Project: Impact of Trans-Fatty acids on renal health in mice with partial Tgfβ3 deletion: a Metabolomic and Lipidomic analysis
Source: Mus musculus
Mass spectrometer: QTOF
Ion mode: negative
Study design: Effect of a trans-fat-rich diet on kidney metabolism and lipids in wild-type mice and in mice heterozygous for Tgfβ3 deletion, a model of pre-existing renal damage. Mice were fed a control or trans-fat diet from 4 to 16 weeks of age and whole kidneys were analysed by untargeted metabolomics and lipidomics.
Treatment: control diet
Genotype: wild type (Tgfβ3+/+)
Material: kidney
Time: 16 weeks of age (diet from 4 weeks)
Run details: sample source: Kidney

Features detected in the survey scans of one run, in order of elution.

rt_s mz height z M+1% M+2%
1961 333.077 2.6e3 - - -
1961 203.973 2.6e3 - - -
1961 144.958 2.5e3 - - -
1961 126.936 2.0e3 - - -
1961 149.024 1.5e3 - - -
1961 140.995 1.5e3 - - -
1961 137.024 1.3e3 - - -
1961 56.964 1.2e3 - - -
1961 109.029 1.2e3 - - -
1961 512.976 1.2e3 - - -
1961 173.962 1.1e3 - - -
1961 374.988 1.1e3 - - -
1961 460.984 1.1e3 - - -
1961 323.884 1.0e3 - - -
1961 524.976 9.7e2 - - -
1961 576.973 9.7e2 - - -
1962 335.862 3.3e3 - - -
1962 151.040 3.0e3 - - -
1962 227.071 2.0e3 - - -
1962 135.045 1.8e3 - - -
1962 170.988 1.6e3 - - -
1962 116.986 1.4e3 - - -
1962 128.933 1.3e3 - - -
1962 241.051 1.3e3 - - -
1962 304.983 1.2e3 - - -
1962 224.996 1.2e3 - - -
1962 255.066 1.1e3 - - -
1962 592.834 1.1e3 - - -
1962 674.783 1.1e3 - - -
1962 660.972 1.0e3 - - -
1962 354.980 1.0e3 - - -
1962 344.862 1.0e3 - - -
1963 388.874 2.8e3 - - -
1963 306.909 2.6e3 - - -
1963 222.950 1.9e3 - - -
1963 602.793 1.6e3 - - -
1963 254.986 1.5e3 - - -
1963 654.804 1.5e3 - - -
1963 318.892 1.5e3 - - -
1963 232.892 1.5e3 - - -
1963 303.913 1.4e3 - - -
1963 562.970 1.4e3 - - -
1963 670.778 1.3e3 - - -
1963 534.807 1.2e3 - - -
1963 462.980 9.9e2 - - -
1964 390.005 3.8e3 - - -
1964 319.889 3.7e3 - - -
1964 186.934 3.3e3 - - -
1964 166.994 2.7e3 - - -
1964 253.919 2.6e3 - - -
1964 456.860 2.5e3 - - -
1964 86.977 2.5e3 - - -
1964 163.926 2.2e3 - - -
1964 440.886 2.1e3 - - -
1964 276.896 2.1e3 - - -
1964 372.899 1.9e3 - - -
1964 450.843 1.8e3 - - -
1964 524.849 1.7e3 - - -
1964 379.977 1.6e3 - - -
1964 178.951 1.6e3 - - -
1964 123.005 1.4e3 - - -
1964 165.937 1.3e3 - - -
1964 294.885 1.2e3 - - -
1964 199.899 1.2e3 - - -
1964 956.966 1.2e3 - - -
1964 310.858 1.2e3 - - -
1964 605.159 1.1e3 - - -
1964 554.032 1.0e3 - - -
1964 421.839 9.6e2 - - -
1965 162.982 2.8e3 - - -
1965 114.949 2.4e3 - - -
1965 437.814 2.0e3 - - -
1965 149.005 1.8e3 - - -
1965 494.032 1.5e3 - - -
1965 118.944 1.3e3 - - -
1965 275.903 1.3e3 - - -
1965 480.815 1.1e3 - - -
1965 540.056 1.1e3 - - -
1965 303.861 9.9e2 - - -
1966 524.041 2.1e3 - - -
1966 514.013 2.0e3 - - -
1966 957.967 1.7e3 - - -
1966 165.979 1.3e3 - - -
1966 113.942 1.2e3 - - -
1966 416.851 1.0e3 - - -
1966 484.002 1.0e3 - - -
1967 194.988 3.8e3 - - -
1967 309.963 3.6e3 - - -
1967 466.036 3.6e3 1 30 -
1967 456.007 3.2e3 - - -
1967 485.140 3.2e3 - - -
1967 458.002 2.4e3 1 41 -
1967 480.016 2.0e3 - - -
1967 172.867 1.9e3 - - -
1967 375.844 1.8e3 - - -
1967 469.987 1.8e3 - - -
1967 264.966 1.7e3 - - -
1967 213.916 1.5e3 - - -
1967 305.864 1.5e3 - - -
1967 393.114 1.4e3 - - -
1967 178.993 1.4e3 - - -
1967 393.172 1.2e3 - - -
1967 378.981 9.8e2 - - -
1968 173.871 3.9e3 - - -
1968 206.973 3.5e3 - - -
1968 218.868 3.2e3 - - -
1968 129.880 2.9e3 - - -
1968 172.991 2.3e3 - - -
1968 443.831 2.1e3 - - -
1968 263.867 2.0e3 - - -
1968 338.985 1.7e3 - - -
1968 258.982 1.7e3 - - -
1968 800.956 1.3e3 - - -
1968 248.885 1.3e3 - - -
1968 104.996 1.2e3 - - -
1968 297.152 1.2e3 - - -
1968 152.902 1.1e3 - - -
1968 272.979 1.0e3 - - -
1968 548.800 9.6e2 - - -
1969 99.926 3.8e3 - - -
1969 262.858 3.4e3 - - -
1969 373.954 3.3e3 - - -
1969 162.839 3.1e3 - - -
1969 174.878 3.0e3 - - -
1969 144.992 2.8e3 - - -
1969 160.842 2.8e3 - - -
1969 122.931 2.3e3 - - -
1969 191.947 2.3e3 - - -
1969 129.868 2.2e3 - - -
1969 244.985 2.1e3 - - -
1969 231.990 2.0e3 - - -
1969 375.951 2.0e3 - - -
1969 254.935 1.9e3 - - -
1969 130.888 1.8e3 - - -
1969 137.900 1.7e3 - - -
1969 294.990 1.7e3 - - -
1969 299.932 1.6e3 - - -
1969 94.995 1.4e3 - - -
1969 328.956 1.3e3 - - -
1969 147.011 1.3e3 - - -
1969 305.860 1.2e3 - - -
1969 447.975 1.2e3 - - -
1969 339.875 1.2e3 - - -
1969 256.932 1.0e3 - - -
1969 255.010 1.0e3 - - -
1969 293.986 1.0e3 - - -
1970 406.856 2.4e3 - - -
1970 68.996 2.3e3 - - -
1970 220.979 1.8e3 - - -
1970 215.866 1.3e3 - - -
1970 488.828 1.2e3 - - -
1970 371.901 1.2e3 - - -
1970 322.976 1.0e3 - - -
1970 523.777 9.9e2 - - -
1970 337.872 9.7e2 - - -
1971 223.028 3.9e3 1 23 -
1971 129.976 1.7e3 - - -
1971 123.878 1.5e3 - - -
1971 366.906 1.3e3 - - -
1971 225.897 1.2e3 - - -
1971 1065.991 1.2e3 - - -
1971 305.878 1.1e3 - - -
1972 119.931 1.2e3 - - -
1972 150.961 1.1e3 - - -
1972 532.018 1.1e3 - - -
1972 588.896 1.1e3 - - -
1972 439.887 1.0e3 - - -
1973 452.922 1.6e3 - - -
1973 344.978 1.2e3 - - -
1973 842.946 1.0e3 - - -
1974 61.989 1.3e3 - - -
1974 520.909 1.3e3 - - -
1974 512.973 1.2e3 - - -
1974 781.953 1.1e3 - - -
1975 662.962 1.2e3 - - -
1975 236.928 1.2e3 - - -
1975 218.986 1.0e3 - - -
1976 492.970 3.3e3 - - -
1976 316.948 2.9e3 - - -
1976 542.966 2.8e3 - - -
1976 762.956 1.2e3 - - -
1976 668.837 1.1e3 - - -
1976 233.937 1.0e3 - - -
1976 250.145 9.6e2 - - -
1977 394.975 1.7e3 - - -
1977 746.780 1.3e3 - - -
1977 194.896 1.1e3 - - -
1977 744.778 1.1e3 - - -
1977 600.852 1.1e3 - - -
1977 410.840 1.1e3 - - -
1977 500.976 1.0e3 - - -
1977 812.764 9.9e2 - - -
1977 233.930 9.7e2 - - -
1978 592.963 2.1e3 - - -
1978 136.894 1.6e3 - - -
1978 676.966 1.1e3 - - -
1979 626.969 1.2e3 - - -
1980 726.963 1.5e3 - - -
1980 464.878 1.4e3 - - -
1980 214.911 1.4e3 - - -
1981 194.924 3.3e3 - - -
1982 148.918 3.4e3 - - -
1982 398.886 1.9e3 - - -
1982 758.738 1.2e3 - - -
1982 756.739 9.7e2 - - -
1983 148.940 1.5e3 - - -
1983 678.794 1.4e3 - - -
1983 612.967 1.3e3 - - -
1983 748.779 1.1e3 - - -
1983 614.803 1.1e3 - - -
1985 612.806 1.4e3 - - -
1985 680.793 1.3e3 - - -
1985 120.898 1.1e3 - - -
1985 666.836 1.1e3 - - -
1986 196.921 1.0e3 - - -
1987 260.916 2.7e3 - - -
1987 610.807 1.7e3 - - -
1987 676.791 1.5e3 - - -
1987 131.996 1.2e3 - - -
1987 776.959 1.1e3 - - -
1988 446.905 1.3e3 - - -
1988 138.891 1.3e3 - - -
1988 328.875 1.0e3 - - -
1989 476.832 2.7e3 - - -
1989 325.905 1.5e3 - - -
1989 132.934 1.2e3 - - -
1989 826.956 1.2e3 - - -
1989 624.763 1.1e3 - - -
1989 480.824 9.6e2 - - -
1990 330.897 2.2e3 - - -
1990 532.865 1.2e3 - - -
1990 120.895 1.2e3 - - -
1990 296.913 9.6e2 - - -
1991 214.913 2.0e3 - - -
1991 1036.993 1.5e3 - - -
1991 692.749 1.1e3 - - -
1992 390.873 1.6e3 - - -
1992 690.751 1.6e3 - - -
1992 408.843 1.4e3 - - -
1992 88.945 1.4e3 - - -
1992 393.894 1.2e3 - - -
1992 492.907 1.1e3 - - -
1993 342.854 3.3e3 - - -
1993 458.861 1.4e3 - - -
1993 546.817 1.2e3 - - -
1993 206.874 1.1e3 - - -
1994 542.821 2.3e3 1 28 90
1994 106.926 1.7e3 - - -
1994 542.905 1.1e3 - - -
1994 346.911 1.0e3 - - -
1994 774.948 1.0e3 - - -
1995 344.856 1.5e3 - - -
1995 692.894 1.1e3 - - -
1996 595.966 1.5e3 - - -
1996 147.893 1.4e3 - - -
1996 795.719 1.3e3 - - -
1997 712.959 1.2e3 - - -
1997 475.838 1.1e3 - - -
1998 351.904 2.3e3 1 26 56
1998 460.858 9.7e2 - - -
1998 525.917 9.6e2 - - -
1999 1023.976 2.4e3 - - -
1999 539.896 1.6e3 - - -
1999 224.907 1.2e3 - - -
2000 143.941 1.4e3 - - -
2000 528.852 1.1e3 - - -
2002 473.837 1.3e3 - - -
2002 172.910 1.3e3 - - -
2003 376.927 1.8e3 - - -
2003 175.910 1.6e3 - - -
2003 390.905 1.0e3 - - -
2004 139.891 2.3e3 - - -
2004 692.957 1.4e3 - - -
2004 257.920 1.4e3 - - -
2005 142.896 3.6e3 - - -
2005 187.942 3.5e3 - - -
2005 203.973 3.4e3 - - -
2005 176.909 3.3e3 - - -
2005 173.909 2.4e3 - - -
2005 173.962 1.7e3 - - -
2005 339.861 1.6e3 - - -
2005 1075.617 1.3e3 - - -
2005 485.857 1.2e3 - - -
2005 56.964 1.2e3 - - -
2005 157.967 1.1e3 - - -
2006 198.941 3.9e3 - - -
2006 148.901 3.4e3 - - -
2006 188.946 3.2e3 - - -
2006 188.933 2.9e3 - - -
2006 217.952 2.8e3 - - -
2006 512.873 2.6e3 1 36 -
2006 200.940 2.4e3 - - -
2006 57.962 2.1e3 - - -
2006 380.922 2.0e3 1 40 -
2006 471.834 1.3e3 - - -
2006 622.767 1.2e3 - - -
2006 1061.635 1.1e3 - - -
2006 171.947 1.1e3 - - -
2007 147.941 3.6e3 - - -
2007 145.896 3.6e3 - - -
2007 349.904 3.3e3 - - -
2007 206.942 3.1e3 - - -
2007 203.941 2.9e3 - - -
2007 170.912 2.8e3 - - -
2007 174.908 2.8e3 - - -
2007 481.856 2.4e3 1 44 78
2007 526.851 2.3e3 - - -
2007 141.889 1.7e3 - - -
2007 97.946 1.7e3 - - -
2007 620.766 1.7e3 - - -
2007 178.911 1.6e3 - - -
2007 404.848 1.5e3 - - -
2007 658.803 1.3e3 - - -
2007 742.953 1.2e3 - - -
2007 514.879 1.0e3 - - -
2007 486.789 1.0e3 - - -
2007 688.752 9.8e2 - - -
2008 177.957 3.8e3 - - -
2008 231.931 3.6e3 - - -
2008 388.873 3.0e3 - - -
2008 326.878 2.0e3 - - -
2008 334.867 1.9e3 - - -
2008 363.883 1.2e3 - - -
2008 644.827 1.0e3 - - -
2009 188.941 2.9e3 - - -
2009 232.892 2.3e3 - - -
2009 116.986 2.2e3 - - -
2009 303.913 2.1e3 - - -
2009 96.939 2.0e3 - - -
2009 598.779 2.0e3 - - -
2009 372.899 1.9e3 - - -
2009 602.788 1.9e3 1 50 77
2009 308.906 1.9e3 - - -
2009 666.764 1.6e3 - - -
2009 518.831 1.6e3 - - -
2009 586.816 1.4e3 - - -
2009 816.700 1.3e3 - - -
2009 272.960 1.3e3 - - -
2009 449.847 1.2e3 - - -
2009 479.862 1.2e3 - - -
2009 538.807 1.1e3 - - -
2009 734.747 1.1e3 - - -
2009 680.747 1.1e3 - - -
2009 748.721 1.0e3 - - -
2010 434.871 3.9e3 - - -
2010 450.845 3.9e3 - - -
2010 276.896 3.7e3 - - -
2010 138.907 3.5e3 - - -
2010 92.903 2.4e3 - - -
2010 452.845 2.3e3 - - -
2010 318.891 2.2e3 - - -
2010 115.991 2.2e3 - - -
2010 470.819 2.0e3 - - -
2010 612.757 1.9e3 - - -
2010 596.781 1.9e3 - - -
2010 454.847 1.8e3 - - -
2010 536.805 1.8e3 - - -
2010 157.931 1.6e3 - - -
2010 418.894 1.6e3 - - -
2010 502.853 1.5e3 - - -
2010 580.803 1.4e3 - - -
2010 582.798 1.3e3 - - -
2010 436.867 1.2e3 - - -
2010 660.807 1.1e3 - - -
2010 274.959 9.9e2 - - -
2011 207.919 3.1e3 - - -
2011 310.859 3.1e3 - - -
2011 86.953 2.9e3 - - -
2011 122.931 2.8e3 - - -
2011 294.885 2.5e3 - - -
2011 534.805 2.3e3 - - -
2011 178.950 2.2e3 - - -
2011 435.816 2.1e3 - - -
2011 278.909 2.0e3 - - -
2011 614.757 2.0e3 - - -
2011 465.822 1.9e3 - - -
2011 600.779 1.7e3 - - -
2011 166.922 1.6e3 - - -
2011 246.886 1.6e3 - - -
2011 618.762 1.6e3 - - -
2011 464.834 1.4e3 - - -
2011 648.787 1.3e3 - - -
2011 89.918 1.3e3 - - -
2011 97.005 1.2e3 - - -
2011 682.739 1.1e3 - - -
2011 262.938 1.1e3 - - -
2012 880.943 3.8e3 - - -
2012 164.928 3.5e3 - - -
2012 482.812 3.4e3 - - -
2012 453.788 3.2e3 - - -
2012 163.926 2.9e3 - - -
2012 211.918 2.6e3 - - -
2012 480.811 2.5e3 - - -
2012 86.976 2.4e3 - - -
2012 303.862 2.3e3 - - -
2012 567.773 2.3e3 - - -
2012 406.858 2.2e3 - - -
2012 129.937 2.2e3 - - -
2012 439.813 2.2e3 - - -
2012 312.856 2.1e3 - - -
